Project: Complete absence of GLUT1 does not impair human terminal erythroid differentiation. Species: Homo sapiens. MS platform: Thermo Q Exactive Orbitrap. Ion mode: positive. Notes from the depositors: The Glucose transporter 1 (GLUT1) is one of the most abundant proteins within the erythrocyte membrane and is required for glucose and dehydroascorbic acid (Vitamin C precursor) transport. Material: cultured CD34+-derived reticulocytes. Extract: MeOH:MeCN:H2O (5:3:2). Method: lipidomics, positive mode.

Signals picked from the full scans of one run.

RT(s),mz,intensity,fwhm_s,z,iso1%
134,176.139,2.7e4,17,-,-
134,204.114,2.1e4,8,-,-
134,170.094,2.1e4,9,-,-
134,265.216,2.1e4,12,-,-
134,169.122,2.0e4,8,-,-
135,399.326,1.3e5,10,1,27
135,270.279,9.8e4,5,-,-
135,578.417,7.6e4,5,-,-
135,385.234,5.3e4,7,-,-
135,786.492,4.7e4,12,-,-
135,234.052,4.7e4,16,-,-
135,902.612,4.6e4,13,1,49
135,818.553,4.3e4,22,-,-
135,421.306,3.7e4,5,-,-
135,233.054,2.5e4,12,-,-
135,267.159,2.3e4,16,-,-
135,241.180,2.0e4,10,-,-
135,239.164,2.0e4,12,-,-
136,620.429,9.7e4,5,-,-
136,413.341,7.6e4,5,-,-
136,340.394,6.1e4,7,-,-
136,834.547,2.5e4,10,-,-
136,200.096,2.5e4,12,-,-
136,283.175,2.1e4,10,-,-
138,447.099,9.1e4,5,-,-
138,395.389,8.1e4,7,-,-
138,429.089,7.8e4,5,-,-
138,314.342,5.8e4,9,-,-
138,832.531,4.4e4,17,-,-
138,1116.242,2.5e4,14,-,-
139,844.532,1.2e5,7,1,53
139,870.548,3.5e4,9,-,-
139,842.519,3.1e4,13,-,-
139,531.329,3.0e4,5,-,-
139,197.022,2.5e4,16,-,-
139,906.259,2.2e4,14,-,-
140,770.496,7.3e4,16,-,-
140,774.526,6.8e4,13,1,57
140,405.259,2.9e4,20,-,-
140,213.185,2.7e4,18,-,-
140,201.002,2.5e4,18,-,-
141,341.305,1.4e5,8,-,-
141,715.489,9.7e4,5,-,-
141,846.589,9.7e4,7,1,52
141,473.265,9.3e4,47,1,30
141,567.343,9.1e4,7,-,-
141,359.316,8.9e4,5,-,-
141,522.435,8.1e4,8,-,-
141,381.167,6.8e4,5,-,-
141,839.561,6.0e4,5,-,-
141,298.347,5.9e4,26,-,-
141,447.270,5.4e4,35,-,-
141,904.626,4.9e4,14,-,-
141,389.228,4.6e4,36,-,-
141,445.233,4.5e4,70,-,-
141,743.569,4.4e4,5,-,-
141,399.227,4.3e4,9,-,-
141,489.281,3.9e4,36,-,-
141,463.301,3.9e4,8,-,-
141,415.244,3.9e4,27,-,-
141,445.255,3.3e4,17,-,-
141,397.141,3.3e4,7,-,-
141,229.144,2.9e4,14,-,-
141,419.276,2.8e4,9,-,-
141,489.317,2.6e4,8,-,-
141,309.227,2.4e4,17,-,-
141,429.260,2.4e4,9,-,-
141,147.157,2.3e4,14,-,-
141,152.107,2.2e4,12,-,-
143,507.416,1.3e5,5,-,-
143,856.570,1.1e5,20,1,51
143,459.304,9.5e4,5,-,-
143,449.361,9.2e4,6,-,-
143,816.538,9.1e4,23,1,58
143,730.536,5.2e4,10,-,-
143,744.517,5.2e4,9,-,-
143,796.511,5.1e4,23,-,-
143,882.583,4.8e4,12,-,-
143,263.160,3.4e4,56,-,-
143,493.313,3.0e4,7,-,-
143,192.110,2.2e4,17,-,-
144,634.444,5.6e4,7,-,-
144,581.525,5.3e4,10,-,-
145,336.326,1.4e5,5,-,-
145,415.356,1.3e5,8,-,-
145,1011.650,1.2e5,8,1,62
145,772.512,1.2e5,16,1,57
145,814.521,7.1e4,18,-,-
145,884.600,5.6e4,13,-,-
145,748.547,4.9e4,10,-,-
145,155.107,3.2e4,44,-,-
145,223.169,2.8e4,116,-,-
147,454.292,1.3e5,5,-,-
147,139.039,1.3e5,5,-,-
147,786.526,1.1e5,5,-,-
147,365.320,1.1e5,6,-,-
147,746.531,9.6e4,8,-,-
147,321.206,7.0e4,6,-,-
147,311.294,6.9e4,40,-,-
147,824.541,4.9e4,10,-,-
147,868.604,4.3e4,10,-,-
147,698.475,4.2e4,10,-,-
147,980.277,3.9e4,122,-,-
147,852.537,3.7e4,5,-,-
147,1117.241,3.5e4,16,1,80
147,255.195,3.0e4,44,-,-
147,173.096,2.6e4,22,-,-
147,512.415,2.6e4,8,-,-
147,490.317,2.6e4,19,-,-
148,399.346,1.2e5,6,-,-
148,798.526,1.2e5,12,1,62
148,728.521,1.1e5,8,1,56
148,800.541,1.1e5,13,-,-
148,886.616,8.9e4,14,1,59
148,625.518,6.7e4,8,-,-
148,888.630,5.6e4,12,-,-
148,826.557,5.1e4,16,-,-
148,420.246,2.9e4,13,-,-
149,794.530,1.2e5,10,-,-
149,830.591,6.5e4,12,1,51
149,448.269,4.5e4,85,-,-
149,1177.210,2.6e4,10,-,-
149,200.096,2.3e4,12,-,-
150,782.531,1.3e5,19,-,-
150,754.537,1.2e5,6,-,-
150,784.547,1.0e5,21,1,50
150,778.501,4.5e4,10,-,-
152,934.673,1.1e5,5,-,-
152,437.435,6.8e4,5,-,-
152,405.300,6.6e4,7,-,-
152,495.488,5.7e4,5,-,-
153,837.546,4.7e4,9,-,-
154,337.273,1.4e5,10,-,-
154,780.516,1.1e5,16,1,49
154,770.568,5.6e4,9,-,-
154,808.547,3.8e4,14,-,-
154,341.174,2.7e4,31,-,-
156,810.563,4.5e4,13,1,63
156,781.557,3.6e4,5,-,-
157,823.566,1.1e5,12,-,-
157,441.297,1.1e5,8,-,-
157,760.583,9.5e4,10,1,47
157,463.378,9.3e4,5,-,-
157,363.289,7.1e4,9,-,-
157,726.506,6.8e4,7,-,-
157,820.548,5.5e4,8,-,-
157,828.536,5.0e4,18,1,58
157,294.178,2.7e4,7,-,-
158,719.569,1.2e5,8,-,-
158,724.525,1.2e5,5,-,-
158,387.289,8.2e4,9,-,-
158,361.273,7.4e4,9,-,-
158,623.572,5.0e4,7,-,-
158,732.516,4.2e4,17,-,-
158,275.164,4.2e4,7,-,-
158,373.233,3.7e4,52,-,-
158,218.107,3.2e4,103,-,-
158,182.190,3.1e4,43,-,-
158,149.060,2.8e4,16,-,-
158,503.332,2.8e4,20,-,-
158,265.180,2.6e4,8,-,-
158,158.154,2.5e4,42,-,-
160,339.289,1.3e5,9,-,-
160,599.502,1.3e5,5,-,-
160,445.367,1.1e5,5,-,-
160,864.574,1.0e5,6,-,-
160,850.594,6.6e4,12,1,56
160,783.535,6.3e4,19,-,-
160,763.509,4.7e4,14,-,-
160,443.275,3.5e4,20,-,-
160,195.138,3.4e4,118,-,-
160,812.578,3.1e4,5,-,-
160,429.259,2.9e4,17,-,-
160,452.394,2.8e4,14,-,-
160,197.153,2.2e4,13,-,-
161,752.521,1.3e5,4,1,34
161,424.426,1.3e5,4,-,-
161,491.384,1.2e5,7,-,-
161,427.378,6.0e4,7,-,-
161,788.516,3.3e4,7,-,-
161,253.216,2.7e4,38,-,-
161,419.276,2.4e4,8,-,-
161,141.091,2.3e4,10,-,-
162,786.524,1.0e5,5,-,-
162,852.609,6.8e4,9,-,-
162,534.452,5.4e4,8,-,-
162,517.312,3.7e4,21,-,-
163,801.549,1.3e5,7,-,-
163,805.610,8.2e4,13,-,-
163,537.535,8.0e4,7,-,-
163,389.305,7.3e4,8,-,-
163,790.561,6.3e4,7,-,-
163,1287.825,6.3e4,5,-,-
163,517.347,3.7e4,8,-,-
163,167.107,3.7e4,126,-,-
163,445.291,2.9e4,44,-,-
163,263.159,2.6e4,16,-,-
165,1169.760,8.8e4,5,1,84
165,1146.765,6.6e4,5,-,-
165,607.577,4.8e4,9,-,-
